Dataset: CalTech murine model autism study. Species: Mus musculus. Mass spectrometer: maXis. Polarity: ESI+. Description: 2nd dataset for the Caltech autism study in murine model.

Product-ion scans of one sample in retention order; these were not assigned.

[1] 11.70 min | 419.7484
strong (>30%): 184.071 361.163 163.014 419.754 86.097 362.167 181.027 195.004 358.165 176.993 229.039 174.992
medium (5-30%): 157.000 190.011 363.160 136.997 235.101 403.248

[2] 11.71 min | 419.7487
strong (>30%): 184.072 361.167 86.097 181.024
medium (5-30%): 239.237 363.165 419.748 211.030 163.015 166.061 125.000 358.165 239.036 227.037 229.036 250.048 177.020 212.030

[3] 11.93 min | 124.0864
strong (>30%): 124.085 124.040 123.055
medium (5-30%): 123.091 124.163
weak (<5%): 123.962

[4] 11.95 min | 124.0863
strong (>30%): 124.086
medium (5-30%): 124.038 123.056 123.092
weak (<5%): 122.999 123.960

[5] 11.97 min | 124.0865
strong (>30%): 124.086
weak (<5%): 80.050

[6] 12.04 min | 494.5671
strong (>30%): 494.567
weak (<5%): 104.113 478.426 228.170 270.328 473.728 173.043 320.932 413.296 362.191 475.325 489.892 418.257

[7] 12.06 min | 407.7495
strong (>30%): 337.166 407.752
medium (5-30%): 339.166 225.043 338.167 184.073 86.097 335.151 334.171 190.997 199.024 187.005 341.159 163.017 153.020 140.985 154.992 239.240

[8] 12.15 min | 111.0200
strong (>30%): 88.004 106.015 97.012 78.999 98.000
medium (5-30%): 89.000 84.000 92.947 106.999

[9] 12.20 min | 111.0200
strong (>30%): 79.001 98.006 109.018 97.008 106.015 88.003

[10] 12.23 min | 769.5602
strong (>30%): 184.073
medium (5-30%): 758.574 625.514 766.538 146.980 767.541 627.522 759.563 769.565 721.470
weak (<5%): 597.493 628.539 575.503 109.101 626.531 722.471 598.481 185.071

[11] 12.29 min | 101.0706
strong (>30%): 101.070
medium (5-30%): 100.014 100.076
weak (<5%): 100.998 101.112

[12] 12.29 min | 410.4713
strong (>30%): 410.471
medium (5-30%): 337.167 339.160 86.096 163.014 408.245 338.169 184.076 199.003 176.983 124.999 408.742 239.039 255.075 407.749 157.001 161.014 187.001

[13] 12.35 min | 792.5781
strong (>30%): 184.073
medium (5-30%): 792.586 651.538 788.614 789.621 125.002 790.569 605.553 789.039 185.078 652.535
weak (<5%): 790.620 186.078 575.498 788.522 653.551 780.541 502.330

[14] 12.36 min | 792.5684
strong (>30%): 184.073
medium (5-30%): 792.570 651.536 652.538 788.610 789.612 185.073 605.546 780.546
weak (<5%): 125.002 653.541 789.542 606.553 721.487 173.137 337.267 86.098 789.049

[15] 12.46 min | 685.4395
strong (>30%): 685.439
medium (5-30%): 184.074 440.207 608.400 666.478 681.989
weak (<5%): 682.533 223.072 108.871 250.249 300.849 282.280 553.334 664.454 124.986 230.141 464.952 497.282

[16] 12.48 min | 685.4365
strong (>30%): 685.436 184.074
medium (5-30%): 665.453 87.044
weak (<5%): 629.650 287.186 313.269 221.133 648.463 133.088 138.099 671.938 319.207 273.185 297.089 477.309 682.960 439.200

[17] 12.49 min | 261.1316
strong (>30%): 261.130
medium (5-30%): 245.110 234.198 218.136 120.067 244.118 197.135 187.057 99.042 190.082 166.994 177.088
weak (<5%): 249.889

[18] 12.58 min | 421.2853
strong (>30%): 251.081 421.288
medium (5-30%): 350.201 252.086 309.161 308.146 351.202
weak (<5%): 223.083 403.267 210.939 179.013 224.064 310.161 321.158 292.134 224.086 235.073 91.051

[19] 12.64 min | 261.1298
strong (>30%): 261.129
medium (5-30%): 243.881 164.079 146.078 126.968 201.105 214.222 203.081 80.946
weak (<5%): 237.995

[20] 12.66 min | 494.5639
strong (>30%): 494.567
weak (<5%): 215.956 475.400 300.188 104.106 377.106 492.763 455.304 385.826 252.081 336.797 490.065 255.056 420.103 451.130 489.951 491.386 477.419

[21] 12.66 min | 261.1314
strong (>30%): 261.128 206.118 160.052 204.001
medium (5-30%): 175.117

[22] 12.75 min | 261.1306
strong (>30%): 261.131
medium (5-30%): 208.842 143.080 219.135 197.148 207.076 189.101 220.156 136.061 199.146

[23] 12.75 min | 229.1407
strong (>30%): 229.139
medium (5-30%): 107.065 148.087 186.980 120.963 117.959 175.101 149.068
weak (<5%): 176.098

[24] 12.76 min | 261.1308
strong (>30%): 261.128
medium (5-30%): 89.098 161.083 157.102 162.102 190.874 238.876 152.072 147.082 221.147

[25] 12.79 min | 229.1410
strong (>30%): 229.141
medium (5-30%): 211.133 145.954 159.068 117.957 141.975 188.978 201.134 129.973 213.110 187.100
weak (<5%): 187.983

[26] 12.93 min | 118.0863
strong (>30%): 118.086
medium (5-30%): 116.969

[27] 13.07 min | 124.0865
strong (>30%): 124.085
weak (<5%): 117.141 80.049

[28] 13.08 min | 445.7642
strong (>30%): 184.074 86.096 443.229 193.005 215.024 140.987 385.171
medium (5-30%): 223.010 270.999 229.030 184.985 190.000 207.018 249.242 163.014 182.959 213.020 314.767

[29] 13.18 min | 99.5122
strong (>30%): 97.010 79.003 89.002 97.999

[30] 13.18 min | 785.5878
strong (>30%): 184.073
medium (5-30%): 785.586 185.076 782.562 781.555 649.513
weak (<5%): 645.484 164.008 783.562 124.998 120.966 186.079 743.456 623.503 627.529 747.489 86.098

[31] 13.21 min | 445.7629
strong (>30%): 184.074 382.170 124.999 163.016 385.164 140.985
medium (5-30%): 199.003 189.000 197.047 253.062 177.020 215.026 233.084 209.013 229.011 191.007 387.163 443.307

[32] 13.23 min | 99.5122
strong (>30%): 97.009 88.003 78.997
medium (5-30%): 98.001 79.999 84.994 74.937 89.002 91.990

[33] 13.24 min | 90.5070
strong (>30%): 88.004 89.003
medium (5-30%): 78.999 79.997 88.027 82.997 83.995

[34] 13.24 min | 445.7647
strong (>30%): 184.075 382.171 385.164 86.096 163.016 124.999
medium (5-30%): 445.764 189.007 198.998 237.040 181.022 140.986 174.990 169.014 166.062 386.171 387.161 179.002

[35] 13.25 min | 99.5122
strong (>30%): 97.009 88.004 98.005
medium (5-30%): 89.002 78.999 84.997 87.004 77.922 79.901 97.030
weak (<5%): 97.981 74.938 92.947

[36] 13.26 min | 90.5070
strong (>30%): 88.004
medium (5-30%): 78.998 89.001 83.997
weak (<5%): 87.001 88.084 77.999 76.940

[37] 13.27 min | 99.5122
strong (>30%): 97.010 88.004 78.998 98.005
medium (5-30%): 89.002 83.997 87.003 88.967 93.005 96.006 80.002 91.006 94.943
weak (<5%): 79.037

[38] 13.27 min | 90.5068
strong (>30%): 88.004
medium (5-30%): 78.999 89.004 84.001
weak (<5%): 87.004 88.098 87.970

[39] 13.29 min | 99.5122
strong (>30%): 88.004 97.010 98.005 78.999
medium (5-30%): 89.002 87.005
weak (<5%): 79.999 87.973 93.997 78.000 93.000 91.006 74.976 90.947 92.946 92.003 80.080

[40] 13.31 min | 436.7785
strong (>30%): 367.193 436.778
medium (5-30%): 368.199 124.998
weak (<5%): 184.070 86.096 369.195 267.267 385.205 163.015 136.930 323.223 135.045 192.047 371.190 162.946 166.063 385.168

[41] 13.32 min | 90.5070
strong (>30%): 88.005 87.004
medium (5-30%): 78.999 89.003 77.998 82.998 83.997 79.020
weak (<5%): 86.947 87.954

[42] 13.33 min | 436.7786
strong (>30%): 367.194 436.779
medium (5-30%): 368.197 86.096 163.016 184.074
weak (<5%): 341.238 125.000 369.204 209.050 385.209 434.293 371.189 249.080 166.064 145.032 360.252 104.104

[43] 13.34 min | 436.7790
strong (>30%): 367.195 436.779
medium (5-30%): 368.199 163.014
weak (<5%): 86.095 125.000 184.075 385.200 369.198 323.227 267.271 359.244 341.238 179.040 371.183 133.033 311.303 166.061

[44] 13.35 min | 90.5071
strong (>30%): 87.005 88.005
medium (5-30%): 77.999 79.000
weak (<5%): 89.005 86.862 83.998 82.996 79.019

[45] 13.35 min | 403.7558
strong (>30%): 367.193 343.191 403.753 401.741
medium (5-30%): 154.944 344.196 390.261 118.920 371.267 184.073 402.243 337.210 372.238 380.747 389.269 136.926 298.135 390.755

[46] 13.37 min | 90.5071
strong (>30%): 87.004 88.005
medium (5-30%): 79.000 77.999
weak (<5%): 83.997 82.997 78.986 83.965 89.000

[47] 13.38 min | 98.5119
strong (>30%): 87.005 97.010 88.004 89.002 96.013
medium (5-30%): 78.000 82.997 79.997 90.944 83.997 86.004 90.001 81.959

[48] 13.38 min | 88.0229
strong (>30%): 78.000 86.007 84.021
medium (5-30%): 82.999 77.002

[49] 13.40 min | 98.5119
strong (>30%): 87.004 88.006 97.009 77.997
medium (5-30%): 82.995 79.997 93.001 78.985 96.011 84.959 90.950

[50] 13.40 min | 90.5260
strong (>30%): 87.004
medium (5-30%): 88.003 78.000 82.998 78.999
weak (<5%): 88.025 79.023 85.973

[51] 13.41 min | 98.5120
strong (>30%): 87.005 96.009 88.005
medium (5-30%): 97.010 90.011 90.947 89.961 95.011 82.999 83.998 85.941 79.001 88.999
weak (<5%): 79.955

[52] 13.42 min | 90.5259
strong (>30%): 87.004
medium (5-30%): 77.999 88.003 79.000
weak (<5%): 88.023 83.998 79.021 82.995 87.118

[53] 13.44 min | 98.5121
strong (>30%): 87.004 96.010 97.011 78.000
medium (5-30%): 88.004 88.025 90.948 91.014 86.025 89.940 86.007

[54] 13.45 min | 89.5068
strong (>30%): 87.004
medium (5-30%): 77.999 86.007 88.005 82.996

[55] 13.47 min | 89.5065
strong (>30%): 87.004 77.998
medium (5-30%): 86.006 82.996
weak (<5%): 78.998 77.002

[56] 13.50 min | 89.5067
strong (>30%): 87.004 77.999
medium (5-30%): 86.006 77.002
weak (<5%): 82.996 78.999 88.005 82.000 87.121

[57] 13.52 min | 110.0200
strong (>30%): 87.004 99.013
medium (5-30%): 77.999 96.009 86.007 98.015
weak (<5%): 99.947 90.008 82.997 108.017 89.006 110.023 78.999 105.014 100.012 77.003 97.007 90.988

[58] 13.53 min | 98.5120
strong (>30%): 87.004 96.008 77.999
medium (5-30%): 86.004 88.007 90.948 96.998
weak (<5%): 85.986 77.909 92.118 88.952 90.009 74.953 91.953 95.010 77.020 81.960

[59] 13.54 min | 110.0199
strong (>30%): 87.004 77.999
medium (5-30%): 99.012 96.009 82.997 90.009 98.013 86.007 99.948
weak (<5%): 110.019 77.001 90.948 95.011 78.999 105.017 108.022 81.999 95.028

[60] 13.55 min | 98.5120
strong (>30%): 87.003 77.999 96.009
medium (5-30%): 95.010 97.011 82.998 97.004
weak (<5%): 79.976 90.011 78.097 78.082 87.890

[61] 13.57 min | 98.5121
strong (>30%): 87.004 96.008
medium (5-30%): 77.999
weak (<5%): 77.001 88.003 97.008 88.022 86.004 82.996 89.001 78.999 95.014 90.950

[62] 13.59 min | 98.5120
strong (>30%): 87.004 78.000 96.010
medium (5-30%): 97.010 82.996 86.007 88.005 90.949
weak (<5%): 95.009 86.914 81.998 87.031 96.980 90.988 95.984

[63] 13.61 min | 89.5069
strong (>30%): 87.004
medium (5-30%): 77.999 86.006 82.997
weak (<5%): 77.001 88.004

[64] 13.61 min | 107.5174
strong (>30%): 86.005 93.005 93.020 105.030
medium (5-30%): 96.011 75.010

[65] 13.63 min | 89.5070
strong (>30%): 87.004
medium (5-30%): 77.999 86.006 82.996
weak (<5%): 77.001

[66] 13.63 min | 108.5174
strong (>30%): 87.004 77.999 96.009
medium (5-30%): 86.007 99.948 82.998 77.001 95.011
weak (<5%): 89.008 77.020 96.989 105.030 87.078 90.948 95.984 88.004 95.049 81.999

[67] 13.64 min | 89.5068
strong (>30%): 87.004 77.999
medium (5-30%): 86.006 82.997
weak (<5%): 77.001 88.003

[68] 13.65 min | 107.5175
strong (>30%): 86.007 95.012 77.002 99.948
medium (5-30%): 87.003 88.953 105.030 87.968 98.953

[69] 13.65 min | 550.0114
strong (>30%): 526.994
medium (5-30%): 527.494 527.996 538.512 115.962 452.929 525.987
weak (<5%): 536.994 446.427 527.405 405.788 500.311 466.896 229.924 315.842 321.931 378.935 445.444

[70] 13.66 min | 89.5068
strong (>30%): 87.004 77.999
medium (5-30%): 86.006 82.997
weak (<5%): 88.003 77.002

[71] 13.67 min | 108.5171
strong (>30%): 87.004 77.999
medium (5-30%): 96.009 86.006 77.002 99.949 82.997 96.999
weak (<5%): 95.014 97.948 105.014 100.943 104.023 90.951 98.947

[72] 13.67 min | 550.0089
strong (>30%): 526.996 115.960
medium (5-30%): 527.494 133.971 247.931 229.920 536.995 528.011 320.805 391.206 406.187 453.947 527.048 539.493 527.971 462.349 525.989 268.921

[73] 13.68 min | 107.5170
strong (>30%): 86.006 87.006
medium (5-30%): 93.020 99.024 84.016 88.022 97.006 77.002 81.997

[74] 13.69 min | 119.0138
strong (>30%): 108.015 99.010
medium (5-30%): 98.015 112.981 113.963 89.964 119.014 109.016 111.967 107.010 76.931 116.929 95.011 114.977 115.857 116.017
